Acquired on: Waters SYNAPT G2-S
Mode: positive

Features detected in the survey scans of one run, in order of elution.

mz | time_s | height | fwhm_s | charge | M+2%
396.335 | 748 | 2.2e2 | 3 | - | -
335.279 | 748 | 3.3e2 | 2 | - | -
855.586 | 748 | 3.1e2 | 5 | - | -
926.688 | 748 | 3.1e2 | 10 | - | -
354.284 | 748 | 3.0e2 | 3 | - | -
930.739 | 749 | 3.9e2 | 5 | - | -
444.332 | 749 | 3.5e2 | 2 | - | -
956.725 | 749 | 3.2e2 | 3 | - | -
957.679 | 749 | 2.9e2 | 2 | - | -
927.712 | 749 | 3.9e2 | 4 | - | -
942.717 | 749 | 2.7e2 | 2 | - | -
360.363 | 749 | 2.6e2 | 6 | - | -
591.498 | 749 | 2.2e2 | 2 | - | -
883.699 | 749 | 4.3e2 | 2 | - | -
663.451 | 749 | 3.8e2 | 5 | - | -
780.675 | 749 | 2.9e2 | 2 | - | -
885.712 | 749 | 4.1e2 | 9 | - | -
1034.380 | 749 | 3.6e2 | 3 | 1 | -
345.245 | 749 | 2.6e2 | 2 | - | -
854.579 | 750 | 3.6e2 | 3 | - | -
526.395 | 750 | 3.2e2 | 3 | - | -
447.353 | 750 | 3.2e2 | 3 | - | -
818.585 | 750 | 3.1e2 | 3 | - | -
969.730 | 750 | 2.3e2 | 6 | - | -
927.700 | 750 | 3.7e2 | 8 | - | -
658.477 | 750 | 3.1e2 | 5 | - | -
522.603 | 750 | 3.1e2 | 2 | - | -
573.491 | 750 | 2.9e2 | 3 | - | -
702.505 | 750 | 2.7e2 | 3 | - | -
526.430 | 750 | 2.5e2 | 1 | - | -
811.562 | 750 | 2.4e2 | 5 | - | -
422.236 | 750 | 2.4e2 | 2 | - | -
381.247 | 750 | 2.4e2 | 2 | - | -
913.741 | 750 | 3.0e2 | 15 | - | -
614.489 | 750 | 2.6e2 | 2 | - | -
664.453 | 750 | 2.4e2 | 4 | - | -
608.566 | 750 | 3.4e2 | 3 | - | -
367.189 | 750 | 3.3e2 | 5 | - | -
803.591 | 750 | 3.3e2 | 2 | - | -
393.304 | 750 | 2.2e2 | 2 | - | -
